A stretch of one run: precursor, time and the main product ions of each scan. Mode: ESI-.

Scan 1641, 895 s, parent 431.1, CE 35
strong (>30%): 341.1
weak (<5%): 161.1

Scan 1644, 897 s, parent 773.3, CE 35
strong (>30%): 751.2

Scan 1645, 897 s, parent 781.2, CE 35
strong (>30%): 699.3 247.4 740.7 762.6 690.4 764.5 570.0 651.7 280.3 235.1

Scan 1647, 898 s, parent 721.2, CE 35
strong (>30%): 341.1 378.0 528.6 511.0 439.0 251.3 630.3 552.8
medium (5-30%): 527.6 671.6 469.0 502.9 379.1 377.2 481.0 217.0 661.0 275.5

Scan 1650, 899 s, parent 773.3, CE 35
strong (>30%): 755.1 736.2 430.5 657.1

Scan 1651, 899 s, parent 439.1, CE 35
strong (>30%): 259.1 341.2 421.3 277.1
medium (5-30%): 178.9 161.2 349.2 393.5 418.3 379.2 323.1
weak (<5%): 338.4 281.0 251.2 395.3 221.0

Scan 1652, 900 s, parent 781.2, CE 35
strong (>30%): 691.2 737.4 439.4 652.5 498.2 707.6 634.6
medium (5-30%): 438.4 762.6

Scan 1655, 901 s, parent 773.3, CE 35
strong (>30%): 729.3

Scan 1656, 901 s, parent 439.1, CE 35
strong (>30%): 259.0 341.2 421.3 277.2 178.9
medium (5-30%): 161.1 393.2 280.8
weak (<5%): 349.3 379.2 348.2 377.4 338.9 221.1

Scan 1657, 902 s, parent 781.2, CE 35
strong (>30%): 737.1 707.6 439.3 682.6

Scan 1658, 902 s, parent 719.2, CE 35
strong (>30%): 377.1
medium (5-30%): 629.1 525.4 376.2 633.2 700.4 341.2 627.0 415.1 485.3 645.0 509.1 454.2 510.0 393.8
weak (<5%): 658.3 557.1

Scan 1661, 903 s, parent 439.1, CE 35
strong (>30%): 341.2 259.1 277.1
medium (5-30%): 421.2 161.0 392.9 220.9 179.0 379.1
weak (<5%): 349.1 365.2 348.1

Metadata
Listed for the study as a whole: food metagenome, blank sample
Mass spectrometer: LTQ-FT (Thermo Fisher Scientific)
Sample: food: Lactic acid bacteria beverages; organism: food metagenome
Project: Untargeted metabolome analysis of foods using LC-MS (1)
